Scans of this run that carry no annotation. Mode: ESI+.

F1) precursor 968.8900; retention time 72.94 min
621.682, 29
622.585, 40
623.668, 28
630.583, 7
640.408, 12
647.790, 23
659.711, 9
667.688, 8
683.703, 8
684.472, 7
685.769, 10
687.743, 14
712.413, 11
739.698, 7
832.706, 12
881.012, 6
883.823, 25
884.718, 15
925.848, 11
932.773, 9
951.115, 20
951.998, 100

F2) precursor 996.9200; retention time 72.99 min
351.187, 5
600.462, 4
613.745, 12
629.542, 5
631.645, 9
647.736, 15
648.734, 12
649.810, 35
669.054, 7
669.853, 15
697.485, 6
714.970, 10
715.741, 8
723.774, 4
740.693, 7
743.755, 7
745.721, 5
756.582, 5
843.696, 4
911.788, 11
978.971, 22
980.028, 100

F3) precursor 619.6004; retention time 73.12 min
135.015, 6
137.112, 5
149.072, 5
151.110, 6
163.090, 5
165.205, 4
179.218, 6
193.202, 5
205.190, 6
219.161, 7
233.232, 8
247.242, 6
261.231, 6
279.335, 5
281.336, 6
289.278, 6
297.296, 5
345.335, 47
363.359, 100
373.366, 23
391.407, 47
601.526, 5

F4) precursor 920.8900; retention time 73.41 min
309.270, 8
406.406, 22
521.700, 6
537.609, 8
577.630, 6
579.671, 6
591.612, 29
607.755, 16
608.376, 8
619.613, 50
621.693, 17
633.730, 13
638.762, 11
647.790, 9
649.693, 28
661.777, 9
663.455, 12
678.288, 6
784.672, 15
877.785, 12
903.813, 27
920.900, 100

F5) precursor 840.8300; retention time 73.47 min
184.125, 7
236.002, 24
505.302, 17
537.660, 8
538.623, 20
551.561, 10
552.548, 13
553.595, 18
565.724, 12
566.710, 33
567.596, 65
585.686, 16
627.661, 11
655.127, 11
655.733, 100
656.781, 7
725.665, 19
781.777, 27
782.713, 7
794.718, 7
823.196, 34
823.968, 22

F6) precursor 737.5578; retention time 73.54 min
184.046, 13
263.247, 100
265.265, 8
301.326, 13
369.371, 14
377.387, 8
425.378, 12
426.412, 12
438.491, 8
451.435, 25
475.290, 9
519.382, 26
565.602, 9
583.558, 9
591.722, 9
601.679, 18
663.559, 24
677.673, 10
702.459, 8
705.470, 8
719.919, 18
720.729, 20

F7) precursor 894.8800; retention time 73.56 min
537.630, 4
551.650, 13
565.576, 53
566.468, 3
579.633, 28
593.592, 100
594.590, 5
595.723, 4
607.609, 74
611.643, 5
613.643, 3
620.785, 7
621.716, 58
635.597, 14
649.808, 6
876.685, 8
877.929, 15

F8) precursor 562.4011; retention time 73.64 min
251.134, 5
255.260, 7
273.330, 9
279.326, 19
296.173, 5
336.390, 5
344.309, 5
347.358, 6
353.678, 7
437.266, 11
446.512, 5
475.349, 6
485.333, 6
487.520, 5
509.220, 6
516.544, 7
526.666, 8
533.350, 5
544.499, 100
545.564, 19
549.185, 10
553.568, 10

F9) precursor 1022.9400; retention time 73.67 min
369.387, 5
611.848, 4
653.759, 7
654.688, 4
665.696, 4
673.754, 5
675.781, 17
676.711, 28
677.901, 25
679.037, 4
691.781, 7
692.801, 9
693.861, 5
695.710, 4
721.713, 9
740.727, 6
741.760, 4
749.813, 15
937.975, 17
988.092, 4
995.290, 4
1005.919, 100

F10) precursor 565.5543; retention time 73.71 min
113.113, 14
123.145, 15
127.125, 23
141.156, 29
155.182, 30
169.179, 38
183.153, 33
197.149, 13
211.260, 10
225.269, 28
239.292, 30
253.251, 59
257.271, 9
263.292, 13
281.314, 72
291.294, 38
297.312, 33
309.290, 100
325.328, 27
341.338, 10
547.512, 30
548.488, 18

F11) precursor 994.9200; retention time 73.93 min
598.604, 7
599.583, 9
600.685, 7
625.622, 26
626.677, 49
627.607, 9
649.725, 90
654.713, 6
689.601, 7
690.716, 12
709.480, 9
710.683, 21
711.679, 44
712.675, 100
713.677, 12
721.863, 15
737.675, 10
738.662, 25
740.791, 9
909.686, 14
977.088, 11
977.958, 48

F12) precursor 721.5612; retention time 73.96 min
183.996, 100
185.050, 9
247.021, 5
369.281, 7
373.402, 10
391.455, 22
461.443, 6
479.401, 6
553.578, 6
580.800, 6
595.431, 63
597.541, 19
606.496, 79
615.916, 10
623.581, 7
630.117, 6
647.580, 7
661.575, 48
693.617, 5
703.733, 13
704.567, 15
709.513, 11

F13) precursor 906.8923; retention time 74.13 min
283.084, 10
287.064, 4
551.638, 5
577.640, 22
578.666, 6
579.583, 14
604.093, 3
604.700, 9
605.614, 100
606.694, 13
607.598, 57
625.546, 3
632.851, 5
633.648, 26
647.620, 19
661.705, 3
821.737, 8
847.597, 5
889.665, 18

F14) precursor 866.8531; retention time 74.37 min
465.323, 14
481.289, 11
509.341, 37
510.367, 18
511.403, 33
551.586, 23
565.617, 54
578.725, 13
579.726, 43
585.718, 30
587.617, 22
593.708, 100
594.581, 16
597.379, 16
607.720, 41
610.601, 11
681.634, 15
773.135, 11
782.674, 74
807.761, 44
848.539, 37
849.425, 22

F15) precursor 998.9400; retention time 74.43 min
351.286, 8
615.593, 8
631.875, 14
649.819, 6
650.816, 11
651.661, 15
671.290, 16
697.946, 9
715.984, 6
725.599, 13
793.608, 6
830.515, 6
862.722, 6
871.968, 7
899.068, 6
908.451, 10
913.999, 62
920.357, 8
939.302, 7
981.078, 68
982.060, 100
998.935, 76

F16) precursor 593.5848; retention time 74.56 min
113.092, 16
127.163, 20
141.157, 33
155.188, 40
169.153, 30
183.128, 43
197.167, 38
211.258, 35
221.215, 5
239.228, 29
257.315, 9
297.266, 41
310.331, 6
311.284, 4
319.323, 60
337.344, 100
458.832, 6
557.972, 4
575.551, 16
576.530, 16
584.911, 46
585.572, 8

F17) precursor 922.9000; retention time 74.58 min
523.631, 4
537.558, 4
551.593, 32
562.019, 4
565.689, 6
577.565, 9
593.609, 4
594.243, 8
603.672, 5
621.719, 14
635.776, 12
649.686, 100
663.728, 21
677.712, 8
708.618, 3
837.837, 6
852.750, 3
904.788, 17
905.887, 5

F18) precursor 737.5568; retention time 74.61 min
154.974, 5
184.043, 6
185.925, 5
263.231, 100
301.317, 5
359.325, 6
375.389, 5
425.522, 10
426.362, 5
451.467, 31
455.332, 15
475.380, 19
481.485, 7
519.320, 7
527.583, 7
601.574, 25
608.352, 5
625.632, 10
663.677, 9
677.434, 6
719.067, 6
719.832, 13

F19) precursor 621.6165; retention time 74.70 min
113.139, 16
141.120, 34
155.133, 25
169.152, 59
183.203, 40
197.202, 59
211.126, 49
225.261, 47
239.197, 70
253.258, 34
267.308, 11
281.263, 40
297.273, 75
309.336, 91
325.400, 23
347.396, 67
364.384, 17
365.381, 100
577.556, 9
603.603, 25
604.732, 13
613.209, 10

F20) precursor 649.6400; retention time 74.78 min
169.101, 11
179.153, 6
183.211, 8
197.171, 7
211.146, 9
225.275, 8
239.270, 19
248.285, 9
253.198, 11
297.357, 12
325.363, 6
346.407, 8
365.409, 15
366.421, 13
375.406, 22
391.467, 51
392.421, 100
393.428, 62
593.445, 7
619.730, 9
631.617, 15
632.651, 9

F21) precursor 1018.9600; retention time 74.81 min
603.603, 15
604.587, 43
605.567, 39
606.581, 12
607.613, 12
631.657, 5
632.664, 19
633.622, 17
634.647, 5
635.739, 4
661.678, 5
663.783, 3
689.779, 8
690.729, 26
691.735, 18
716.712, 11
717.822, 43
718.759, 83
719.780, 100
745.800, 4
933.724, 4
1002.020, 28

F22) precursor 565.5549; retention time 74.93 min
113.130, 7
127.151, 7
141.174, 13
155.105, 14
169.084, 16
197.238, 12
225.281, 14
239.178, 19
253.246, 47
257.277, 7
281.354, 38
291.299, 37
297.290, 31
299.356, 13
309.371, 100
310.206, 6
325.393, 9
327.368, 10
341.340, 8
547.407, 23
548.345, 14
557.065, 9

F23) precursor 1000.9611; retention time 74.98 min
304.116, 4
351.406, 5
353.266, 5
580.861, 4
592.348, 3
632.164, 3
633.513, 18
647.858, 3
649.837, 11
667.837, 6
671.809, 5
675.853, 5
689.774, 6
701.707, 7
715.833, 9
717.737, 5
733.186, 8
745.822, 4
746.765, 5
983.053, 24
983.991, 26
1000.971, 100

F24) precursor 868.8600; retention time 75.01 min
283.208, 9
511.192, 15
523.610, 18
565.636, 9
567.571, 11
581.186, 21
585.698, 14
587.705, 26
594.690, 11
597.584, 8
601.514, 9
609.540, 9
628.469, 8
650.869, 9
664.509, 9
753.631, 17
783.650, 100
784.812, 8
808.729, 10
809.872, 19
850.718, 27
851.646, 30

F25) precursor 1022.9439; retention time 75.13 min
625.504, 17
626.609, 8
627.717, 10
628.674, 6
653.642, 10
654.552, 8
662.486, 9
663.710, 7
665.816, 14
677.788, 100
690.758, 6
710.706, 7
712.672, 7
721.903, 14
735.807, 7
738.033, 24
738.799, 31
739.938, 6
740.727, 21
767.018, 8
1005.031, 13
1006.067, 72

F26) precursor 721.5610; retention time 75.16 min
184.004, 91
186.162, 11
265.185, 9
267.008, 8
283.295, 19
293.298, 11
301.027, 11
313.385, 10
469.379, 20
575.581, 10
595.479, 75
596.535, 9
597.571, 30
605.607, 27
606.365, 100
623.539, 10
661.575, 64
679.162, 8
686.576, 20
703.008, 16
703.840, 58
704.541, 27

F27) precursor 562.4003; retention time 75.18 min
135.144, 8
163.184, 7
217.199, 10
250.179, 11
251.284, 8
256.264, 9
320.350, 7
338.929, 7
340.353, 12
427.023, 10
432.384, 10
461.308, 9
478.505, 7
501.456, 8
503.179, 18
519.433, 11
530.435, 10
544.663, 100
545.584, 34
546.766, 12
549.336, 7
554.406, 11

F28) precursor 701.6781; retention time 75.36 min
163.069, 5
165.141, 5
205.156, 6
233.202, 6
261.242, 6
263.287, 5
275.305, 5
289.346, 9
307.332, 6
317.374, 6
323.372, 6
335.320, 4
349.425, 8
359.414, 5
363.430, 8
364.394, 5
373.442, 29
391.416, 66
401.494, 54
419.452, 100
538.586, 5
683.738, 14

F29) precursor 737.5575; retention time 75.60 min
185.097, 9
211.057, 9
247.266, 7
263.207, 100
301.290, 11
313.221, 8
419.345, 8
455.351, 21
473.490, 24
475.406, 32
601.715, 30
611.257, 14
613.707, 13
625.664, 7
663.549, 34
701.598, 10
703.047, 11
703.831, 7
719.194, 11
719.891, 29
720.770, 23
724.246, 9

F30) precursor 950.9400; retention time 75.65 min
537.680, 5
551.599, 34
565.627, 28
603.771, 6
605.676, 10
631.783, 4
649.744, 6
663.723, 30
669.901, 5
677.775, 100
690.597, 6
691.896, 10
695.729, 5
696.902, 4
705.739, 3
865.611, 10
906.986, 3
933.917, 13

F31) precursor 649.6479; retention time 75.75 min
127.051, 14
141.032, 19
155.117, 27
169.182, 28
183.218, 29
197.103, 30
211.127, 41
225.228, 23
239.165, 48
253.245, 28
265.330, 8
281.246, 25
297.310, 52
337.386, 50
338.418, 10
373.438, 9
374.405, 13
375.376, 100
392.375, 38
393.425, 99
631.824, 30
632.636, 12

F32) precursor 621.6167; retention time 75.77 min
113.148, 8
127.131, 13
137.149, 7
141.074, 14
155.164, 35
169.158, 24
179.126, 6
183.167, 32
197.231, 43
211.167, 36
221.237, 7
225.215, 45
239.184, 54
257.310, 8
267.296, 15
281.283, 13
297.274, 60
347.374, 85
365.345, 100
603.577, 11
604.646, 8
612.977, 5

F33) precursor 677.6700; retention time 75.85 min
183.168, 7
211.144, 8
227.126, 8
253.303, 11
266.200, 7
276.234, 10
281.353, 14
290.273, 8
337.365, 17
338.381, 7
365.421, 9
369.369, 9
391.431, 24
392.463, 75
393.437, 100
394.453, 13
395.351, 10
617.461, 9
621.486, 16
635.972, 9
659.572, 36
660.584, 29

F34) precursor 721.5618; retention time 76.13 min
184.007, 59
185.102, 8
267.188, 5
343.249, 7
424.470, 5
463.476, 5
469.447, 10
523.705, 6
529.362, 5
537.582, 5
557.603, 7
575.560, 6
595.414, 75
596.823, 8
597.450, 4
606.437, 100
637.629, 9
661.582, 23
671.014, 7
703.816, 27
704.618, 45
712.062, 7

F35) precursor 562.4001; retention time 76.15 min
210.094, 6
280.281, 11
373.228, 6
380.226, 7
404.248, 12
418.665, 11
430.939, 9
444.440, 7
459.329, 7
461.114, 8
472.372, 9
479.445, 6
500.491, 7
502.575, 16
521.600, 9
526.687, 20
527.606, 8
532.574, 8
534.386, 7
544.503, 100
545.408, 23
554.172, 6

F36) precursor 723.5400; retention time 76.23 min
173.141, 4
271.157, 7
347.286, 6
359.277, 8
360.282, 10
365.381, 4
458.223, 5
493.462, 8
511.451, 4
516.364, 4
575.829, 4
577.617, 9
579.514, 5
598.409, 6
599.591, 100
607.415, 9
625.721, 7
664.559, 12
667.330, 4
704.702, 8
705.854, 24
706.934, 13

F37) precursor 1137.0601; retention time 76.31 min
833.895, 4
834.852, 17
835.820, 28
861.906, 10
862.883, 58
863.884, 100
864.624, 5

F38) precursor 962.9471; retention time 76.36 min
549.617, 28
577.682, 85
578.680, 29
579.638, 54
605.772, 21
607.412, 11
629.618, 9
633.847, 10
661.100, 18
661.776, 71
662.838, 35
663.799, 62
681.036, 11
681.689, 15
689.629, 100
696.338, 8
702.763, 8
717.852, 16
734.795, 9
881.063, 9
944.784, 12
945.951, 60

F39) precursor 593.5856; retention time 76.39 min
141.125, 14
155.166, 13
183.169, 15
197.237, 16
225.277, 20
239.249, 25
281.281, 62
291.296, 17
297.294, 12
309.353, 100
310.252, 19
311.345, 9
327.402, 31
337.282, 60
353.432, 12
459.397, 10
537.510, 13
575.555, 41
576.424, 30
577.305, 11
585.004, 74
585.679, 25

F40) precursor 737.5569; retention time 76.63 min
175.180, 5
184.084, 6
213.187, 5
243.244, 6
257.220, 6
263.215, 100
295.256, 6
323.370, 6
339.204, 7
455.110, 9
473.241, 8
495.602, 8
509.614, 5
601.685, 14
608.494, 6
613.684, 6
622.296, 6
663.541, 20
677.674, 5
694.755, 5
719.987, 36
721.160, 12

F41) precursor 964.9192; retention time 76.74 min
579.588, 100
663.691, 96
691.744, 51

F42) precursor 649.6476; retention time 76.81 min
141.067, 22
151.149, 7
169.135, 51
183.215, 29
183.986, 17
197.231, 41
211.193, 30
225.273, 28
239.191, 72
253.278, 31
257.282, 14
267.221, 27
277.295, 9
281.344, 27
297.240, 56
319.394, 8
375.417, 100
393.401, 80
562.529, 7
593.465, 9
631.705, 40
632.616, 22

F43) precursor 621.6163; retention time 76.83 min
155.187, 65
169.165, 58
183.217, 82
197.250, 45
225.215, 53
239.240, 47
253.199, 64
277.338, 15
281.258, 75
309.296, 68
310.347, 32
325.374, 60
337.371, 100
365.302, 41
393.395, 21
397.436, 19
509.434, 13
565.147, 15
577.675, 14
587.486, 19
603.685, 73
604.618, 58

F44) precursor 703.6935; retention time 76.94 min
169.162, 5
184.041, 100
211.221, 5
275.310, 3
337.335, 5
339.369, 3
340.383, 6
364.305, 10
365.402, 17
373.440, 8
401.413, 11
419.466, 18
605.585, 5
685.620, 34

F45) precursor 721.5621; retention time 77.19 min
184.097, 72
185.186, 8
323.144, 6
405.436, 5
437.427, 6
463.416, 7
469.254, 24
536.619, 6
554.258, 5
592.508, 20
595.372, 100
597.611, 28
604.601, 12
605.381, 5
606.532, 65
623.640, 12
661.655, 16
662.494, 7
685.692, 10
702.572, 8
703.658, 12
704.571, 37

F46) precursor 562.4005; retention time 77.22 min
255.158, 13
269.194, 15
279.311, 100
281.225, 17
296.148, 13
308.317, 18
373.293, 13
399.466, 14
402.350, 27
419.384, 17
430.963, 29
435.418, 14
457.903, 21
464.509, 36
475.390, 23
480.517, 19
488.262, 21
490.222, 21
504.909, 18
526.588, 13
544.663, 99
545.413, 99

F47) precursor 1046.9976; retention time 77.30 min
605.617, 9
633.728, 48
635.827, 7
661.664, 100
663.754, 37
689.695, 65
691.773, 6
717.795, 49
719.881, 8
745.760, 24
747.807, 64
773.836, 26
775.867, 4
1028.896, 4
1030.182, 11

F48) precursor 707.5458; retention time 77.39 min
184.067, 100
185.043, 21
186.221, 5
395.440, 7
410.405, 6
450.526, 6
479.489, 10
483.513, 6
542.320, 9
561.960, 5
571.872, 7
580.476, 8
581.551, 27
582.508, 5
583.602, 17
592.537, 17
646.536, 5
647.457, 10
649.671, 6
651.540, 11
689.615, 29
691.035, 7

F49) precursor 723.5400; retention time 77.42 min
249.241, 12
349.300, 4
365.413, 13
417.269, 4
481.061, 7
515.245, 5
530.853, 6
543.314, 4
582.716, 7
597.436, 4
599.544, 100
607.630, 7
608.471, 8
625.591, 8
628.550, 4
638.297, 4
663.488, 7
664.792, 4
698.274, 6
705.692, 31
706.796, 20
714.510, 9

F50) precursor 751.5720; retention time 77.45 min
240.728, 18
277.334, 57
359.430, 15
362.383, 23
364.269, 100
365.288, 62
367.219, 14
387.337, 51
388.380, 41
390.377, 55
392.382, 21
396.194, 13
443.481, 20
470.437, 12
590.615, 14
627.699, 73
653.816, 15
663.456, 16
670.749, 16
692.616, 13
708.505, 24
733.682, 72

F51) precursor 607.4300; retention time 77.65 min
247.155, 5
248.217, 3
267.279, 15
268.253, 6
321.221, 5
322.336, 7
495.370, 8
532.512, 7
551.362, 100
571.528, 4
589.532, 7
590.398, 3
598.504, 9

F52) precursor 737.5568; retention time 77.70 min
165.102, 5
211.015, 9
216.120, 8
263.199, 100
301.325, 10
455.325, 10
473.350, 8
475.362, 17
491.722, 6
509.544, 8
527.667, 7
591.471, 10
601.506, 14
613.801, 18
625.702, 15
663.321, 10
677.594, 13
691.589, 6
702.425, 6
704.867, 16
719.704, 46
720.625, 9

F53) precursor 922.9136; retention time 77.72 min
215.185, 24
510.473, 18
523.664, 29
537.538, 30
551.647, 33
575.677, 20
577.580, 81
603.670, 34
609.187, 32
621.872, 25
623.658, 23
638.643, 28
649.721, 100
651.840, 37
663.608, 63
670.338, 27
677.716, 80
680.661, 32
714.431, 19
837.504, 32
904.635, 60
905.629, 73

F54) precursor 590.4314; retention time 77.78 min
308.026, 4
335.339, 4
485.490, 3
544.499, 4
554.578, 4
569.277, 4
572.535, 11
573.517, 100

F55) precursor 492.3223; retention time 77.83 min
355.260, 4
436.389, 27
474.414, 25
475.426, 100
484.018, 13

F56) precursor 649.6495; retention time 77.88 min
141.127, 32
155.110, 59
169.211, 70
197.192, 45
211.146, 61
239.295, 40
253.252, 27
267.285, 40
281.156, 38
309.344, 65
325.392, 45
337.306, 27
339.303, 20
347.379, 100
365.385, 77
393.472, 39
515.853, 23
519.397, 21
593.457, 63
613.589, 22
631.472, 82
632.584, 60

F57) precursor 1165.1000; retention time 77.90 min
861.938, 12
862.899, 55
863.893, 91
889.883, 11
891.014, 54
891.951, 100

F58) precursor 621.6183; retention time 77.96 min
141.178, 24
155.168, 94
197.147, 63
221.274, 33
225.232, 39
253.295, 42
298.244, 25
345.413, 18
366.752, 42
368.315, 20
447.470, 30
495.564, 20
506.389, 22
527.526, 36
551.630, 26
553.817, 27
565.338, 48
577.524, 27
586.449, 37
591.533, 25
603.557, 100
604.500, 72

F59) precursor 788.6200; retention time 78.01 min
184.038, 100
184.917, 5
392.389, 3
475.378, 3
603.601, 38
607.520, 5
647.701, 12
745.603, 4
770.937, 8
771.828, 4

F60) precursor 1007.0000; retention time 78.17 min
311.370, 20
390.365, 22
400.241, 16
402.190, 16
412.351, 17
440.461, 21
523.205, 21
603.723, 32
606.722, 27
607.608, 36
643.959, 19
649.717, 20
677.673, 22
682.771, 29
705.819, 100
747.722, 26
780.544, 28
870.515, 29
871.299, 24
877.059, 17
928.837, 29
993.062, 40

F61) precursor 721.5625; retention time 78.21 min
132.027, 5
184.073, 100
185.077, 19
187.011, 5
207.898, 6
246.169, 7
253.129, 5
318.877, 7
454.119, 5
462.349, 6
464.247, 7
469.201, 8
515.944, 5
590.727, 6
707.226, 6

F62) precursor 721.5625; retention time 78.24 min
184.065, 44
185.087, 13
343.141, 4
469.468, 7
580.566, 5
592.503, 7
595.421, 100
596.439, 10
597.776, 16
606.497, 78
615.844, 5
623.606, 9
661.579, 31
677.339, 8
678.380, 4
679.449, 5
689.262, 9
693.979, 5
703.634, 18
704.572, 40
709.611, 7
712.606, 5

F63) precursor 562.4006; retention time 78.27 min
126.142, 8
184.205, 6
193.223, 8
199.229, 15
266.212, 9
270.183, 16
280.280, 10
300.316, 7
324.286, 7
325.333, 10
343.219, 7
365.141, 6
431.240, 6
474.717, 6
485.338, 7
503.294, 15
520.420, 18
527.440, 9
535.187, 9
544.384, 100
545.380, 45
553.915, 24

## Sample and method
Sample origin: Homo sapiens
Acquired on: LTQ Orbitrap Velos
Preparation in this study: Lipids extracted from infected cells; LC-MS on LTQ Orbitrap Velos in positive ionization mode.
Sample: strain: 2B4; dose: MOI 5; material: cells; time: 36 h post-infection; treatment: icSARS-CoV infection; method: lipidomics, positive ionization, LTQ Orbitrap Velos
Dataset: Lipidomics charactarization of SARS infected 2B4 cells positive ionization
